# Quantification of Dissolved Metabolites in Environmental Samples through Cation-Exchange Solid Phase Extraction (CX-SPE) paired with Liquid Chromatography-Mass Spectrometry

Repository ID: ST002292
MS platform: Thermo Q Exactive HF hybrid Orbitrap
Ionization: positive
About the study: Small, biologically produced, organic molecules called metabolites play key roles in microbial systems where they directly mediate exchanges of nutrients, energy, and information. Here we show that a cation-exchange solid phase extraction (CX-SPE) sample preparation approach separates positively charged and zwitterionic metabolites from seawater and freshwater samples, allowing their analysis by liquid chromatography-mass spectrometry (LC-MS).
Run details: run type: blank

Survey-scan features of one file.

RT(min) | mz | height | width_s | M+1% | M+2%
8.90 | 257.152 | 5.8e4 | 23 | - | -
8.90 | 256.107 | 5.3e4 | 9 | - | -
8.90 | 420.107 | 4.3e4 | 8 | - | -
8.90 | 525.653 | 4.1e4 | 10 | - | -
8.90 | 554.632 | 2.9e4 | 5 | - | -
8.90 | 170.118 | 2.2e4 | 134 | - | -
8.90 | 453.012 | 2.0e4 | 7 | - | -
8.90 | 61.042 | 1.6e4 | 7 | - | -
8.90 | 205.947 | 1.5e4 | 7 | - | -
8.90 | 170.100 | 1.2e4 | 5 | - | -
8.92 | 84.045 | 2.2e4 | 40 | - | -
8.92 | 584.159 | 2.1e4 | 8 | - | -
8.93 | 168.065 | 1.6e4 | 11 | - | -
8.95 | 153.066 | 2.0e4 | 20 | - | -
8.95 | 227.175 | 1.7e4 | 18 | - | -
8.95 | 157.134 | 1.6e4 | 24 | - | -
8.95 | 219.047 | 1.6e4 | 9 | - | -
8.95 | 185.165 | 1.5e4 | 12 | - | -
8.95 | 235.108 | 1.4e4 | 6 | - | -
8.96 | 140.034 | 2.4e4 | 29 | - | -
8.96 | 86.097 | 2.0e4 | 13 | - | -
8.96 | 316.188 | 1.9e4 | 12 | - | -
8.96 | 100.051 | 1.6e4 | 10 | - | -
8.96 | 140.107 | 1.4e4 | 5 | - | -
8.96 | 67.030 | 1.4e4 | 6 | - | -
8.98 | 106.053 | 5.2e4 | 5 | - | -
8.98 | 244.133 | 1.8e4 | 9 | - | -
8.98 | 85.040 | 1.7e4 | 10 | - | -
8.98 | 220.133 | 1.6e4 | 14 | - | -
8.98 | 318.300 | 1.4e4 | 10 | - | -
8.99 | 139.098 | 1.7e4 | 7 | - | -
9.01 | 182.081 | 3.7e4 | 14 | - | -
9.01 | 136.076 | 2.3e4 | 78 | - | -
9.01 | 104.107 | 1.9e4 | 25 | - | -
9.01 | 170.096 | 1.9e4 | 21 | - | -
9.01 | 155.082 | 1.6e4 | 6 | - | -
9.01 | 131.126 | 1.6e4 | 39 | - | -
9.01 | 100.040 | 1.4e4 | 7 | - | -
9.03 | 155.107 | 1.3e4 | 8 | - | -
9.04 | 536.165 | 1.6e4 | 18 | - | -
9.04 | 106.066 | 1.5e4 | 10 | - | -
9.07 | 252.025 | 2.6e4 | 48 | - | -
9.07 | 399.347 | 2.6e4 | 66 | - | -
9.07 | 154.050 | 2.2e4 | 7 | - | -
9.07 | 158.096 | 1.8e4 | 8 | - | -
9.07 | 151.033 | 1.7e4 | 10 | - | -
9.07 | 175.098 | 1.6e4 | 11 | - | -
9.09 | 158.118 | 1.9e4 | 7 | - | -
9.09 | 170.093 | 1.6e4 | 17 | - | -
9.09 | 178.986 | 1.4e4 | 9 | - | -
9.11 | 106.053 | 6.3e4 | 8 | - | -
9.11 | 275.104 | 3.0e4 | 13 | - | -
9.11 | 379.591 | 2.6e4 | 6 | - | -
9.11 | 101.108 | 2.2e4 | 11 | - | -
9.11 | 298.176 | 1.8e4 | 10 | - | -
9.11 | 150.091 | 1.7e4 | 12 | - | -
9.11 | 163.123 | 1.6e4 | 8 | - | -
9.11 | 215.088 | 1.5e4 | 7 | - | -
9.11 | 434.039 | 1.3e4 | 8 | - | -
9.12 | 580.687 | 3.4e4 | 39 | - | -
9.12 | 335.158 | 1.8e4 | 7 | - | -
9.12 | 141.102 | 1.6e4 | 8 | - | -
9.12 | 88.022 | 1.6e4 | 7 | - | -
9.12 | 168.946 | 1.5e4 | 10 | - | -
9.12 | 304.176 | 1.3e4 | 6 | - | -
9.12 | 232.137 | 1.3e4 | 8 | - | -
9.14 | 266.173 | 1.4e4 | 6 | - | -
9.15 | 198.149 | 1.9e4 | 16 | - | -
9.15 | 114.055 | 1.4e4 | 10 | - | -
9.17 | 67.030 | 1.4e4 | 10 | - | -
9.17 | 82.049 | 1.3e4 | 10 | - | -
9.18 | 475.143 | 3.9e4 | 36 | 57 | -
9.18 | 609.666 | 2.6e4 | 14 | - | -
9.18 | 188.128 | 1.9e4 | 14 | - | -
9.18 | 128.071 | 1.4e4 | 6 | - | -
9.20 | 368.601 | 5.3e4 | 10 | 63 | -
9.20 | 112.040 | 4.8e4 | 10 | - | -
9.20 | 464.993 | 3.5e4 | 88 | - | -
9.20 | 398.578 | 3.1e4 | 21 | - | -
9.20 | 224.100 | 2.4e4 | 48 | - | -
9.20 | 503.625 | 2.2e4 | 13 | - | -
9.20 | 397.398 | 2.1e4 | 40 | - | -
9.20 | 141.113 | 1.6e4 | 10 | - | -
9.20 | 168.065 | 1.3e4 | 8 | - | -
9.22 | 351.991 | 5.7e4 | 10 | - | -
9.22 | 176.092 | 2.2e4 | 64 | - | -
9.22 | 159.031 | 1.9e4 | 43 | - | -
9.22 | 154.086 | 1.9e4 | 17 | - | -
9.22 | 222.113 | 1.9e4 | 6 | - | -
9.22 | 233.112 | 1.5e4 | 10 | - | -
9.22 | 134.081 | 1.5e4 | 7 | - | -
9.22 | 137.071 | 1.5e4 | 12 | - | -
9.22 | 166.053 | 1.5e4 | 15 | - | -
9.22 | 153.074 | 1.5e4 | 10 | - | -
9.22 | 149.060 | 1.4e4 | 13 | - | -
9.22 | 680.994 | 1.3e4 | 9 | - | -
9.23 | 257.150 | 5.8e4 | 98 | - | -
9.23 | 397.580 | 4.0e4 | 11 | - | -
9.23 | 427.557 | 3.7e4 | 10 | - | -
9.23 | 407.953 | 2.6e4 | 10 | - | -
9.23 | 533.102 | 2.5e4 | 10 | - | -
9.23 | 504.623 | 2.3e4 | 10 | - | -
9.23 | 456.537 | 2.3e4 | 4 | - | -
9.23 | 532.439 | 2.2e4 | 27 | - | -
9.23 | 261.121 | 2.0e4 | 68 | - | -
9.23 | 164.107 | 1.7e4 | 25 | - | -
9.23 | 156.991 | 1.7e4 | 14 | - | -
9.23 | 140.071 | 1.5e4 | 10 | - | -
9.23 | 212.322 | 1.4e4 | 10 | - | -
9.23 | 401.248 | 1.4e4 | 10 | - | -
9.23 | 208.170 | 1.4e4 | 9 | - | -
9.25 | 82.945 | 6.0e4 | 10 | - | -
9.25 | 409.950 | 3.5e4 | 9 | - | -
9.25 | 229.199 | 2.3e4 | 48 | - | -
9.25 | 619.040 | 2.3e4 | 7 | - | -
9.25 | 608.667 | 2.0e4 | 16 | - | -
9.25 | 308.010 | 1.7e4 | 14 | - | -
9.25 | 207.124 | 1.7e4 | 19 | - | -
9.25 | 108.081 | 1.7e4 | 6 | - | -
9.25 | 257.165 | 1.4e4 | 10 | - | -
9.25 | 155.082 | 1.3e4 | 8 | - | -
9.26 | 561.082 | 6.5e4 | 9 | 35 | 70
9.26 | 369.599 | 3.3e4 | 17 | - | -
9.26 | 621.037 | 2.7e4 | 10 | - | -
9.26 | 426.559 | 2.4e4 | 15 | - | -
9.26 | 289.176 | 2.3e4 | 20 | - | -
9.26 | 170.027 | 2.2e4 | 75 | - | -
9.26 | 167.093 | 1.7e4 | 13 | - | -
9.26 | 121.076 | 1.7e4 | 13 | - | -
9.26 | 244.118 | 1.6e4 | 16 | - | -
9.28 | 133.063 | 2.5e4 | 26 | - | -
9.28 | 230.150 | 1.6e4 | 13 | - | -
9.28 | 244.133 | 1.5e4 | 5 | - | -
9.30 | 106.053 | 5.3e4 | 22 | - | -
9.30 | 532.103 | 3.2e4 | 11 | - | -
9.30 | 217.089 | 2.2e4 | 64 | - | -
9.30 | 184.108 | 2.1e4 | 21 | - | -
9.30 | 137.107 | 1.4e4 | 5 | - | -
9.31 | 152.071 | 2.7e4 | 38 | - | -
9.31 | 714.211 | 2.3e4 | 39 | - | -
9.31 | 227.175 | 1.5e4 | 10 | - | -
9.33 | 299.160 | 3.7e4 | 101 | - | -
9.33 | 170.129 | 1.5e4 | 9 | - | -
9.34 | 136.022 | 5.4e4 | 20 | - | -
9.34 | 407.050 | 2.1e4 | 28 | - | -
9.34 | 158.118 | 1.8e4 | 26 | - | -
9.34 | 108.056 | 1.7e4 | 32 | - | -
9.34 | 243.134 | 1.6e4 | 14 | - | -
9.34 | 536.164 | 1.5e4 | 8 | - | -
9.36 | 135.044 | 3.1e4 | 27 | - | -
9.36 | 176.139 | 2.1e4 | 98 | - | -
9.36 | 153.102 | 1.7e4 | 31 | - | -
9.36 | 100.051 | 1.6e4 | 17 | - | -
9.36 | 680.480 | 1.2e4 | 8 | - | -
9.37 | 492.237 | 1.9e4 | 18 | - | -
9.37 | 188.128 | 1.5e4 | 8 | - | -
9.39 | 142.123 | 2.4e4 | 137 | - | -
9.39 | 452.321 | 1.7e4 | 31 | - | -
9.39 | 372.961 | 1.5e4 | 7 | - | -
9.41 | 379.591 | 2.1e4 | 48 | - | -
9.41 | 423.119 | 1.8e4 | 7 | - | -
9.41 | 202.180 | 1.7e4 | 25 | - | -
9.41 | 175.098 | 1.6e4 | 16 | - | -
9.41 | 161.092 | 1.5e4 | 8 | - | -
9.41 | 352.260 | 1.5e4 | 9 | - | -
9.42 | 202.108 | 3.8e4 | 16 | - | -
9.42 | 429.198 | 3.4e4 | 40 | - | -
9.42 | 121.029 | 2.5e4 | 65 | - | -
9.42 | 216.096 | 2.3e4 | 5 | - | -
9.42 | 97.065 | 2.2e4 | 19 | - | -
9.42 | 496.221 | 1.7e4 | 26 | - | -
9.42 | 108.045 | 1.6e4 | 11 | - | -
9.42 | 84.081 | 1.4e4 | 15 | - | -
9.44 | 127.050 | 1.8e4 | 15 | - | -
9.44 | 463.136 | 1.7e4 | 17 | - | -
9.44 | 89.060 | 1.4e4 | 8 | - | -
9.44 | 233.112 | 1.2e4 | 7 | - | -
9.45 | 521.216 | 3.2e4 | 100 | - | -
9.45 | 304.176 | 1.7e4 | 5 | - | -
9.45 | 195.113 | 1.6e4 | 12 | - | -
9.45 | 128.071 | 1.3e4 | 8 | - | -
9.47 | 227.255 | 2.2e4 | 22 | - | -
9.47 | 86.097 | 1.9e4 | 9 | - | -
9.47 | 68.050 | 1.6e4 | 16 | - | -
9.47 | 158.096 | 1.4e4 | 24 | - | -
9.47 | 103.095 | 1.4e4 | 11 | - | -
9.48 | 113.046 | 2.3e4 | 69 | - | -
9.48 | 298.176 | 2.2e4 | 17 | - | -
9.48 | 416.373 | 2.1e4 | 17 | - | -
9.48 | 134.097 | 1.5e4 | 7 | - | -
9.48 | 166.086 | 1.4e4 | 20 | - | -
9.48 | 512.504 | 1.2e4 | 6 | - | -
9.50 | 532.721 | 3.2e4 | 49 | - | -
9.50 | 456.156 | 2.3e4 | 41 | - | -
9.50 | 149.060 | 1.7e4 | 20 | - | -
9.51 | 82.053 | 2.1e4 | 17 | - | -
9.51 | 94.053 | 1.4e4 | 8 | - | -
9.53 | 153.077 | 2.0e4 | 46 | - | -
9.53 | 85.051 | 2.0e4 | 7 | - | -
9.53 | 369.599 | 1.9e4 | 13 | - | -
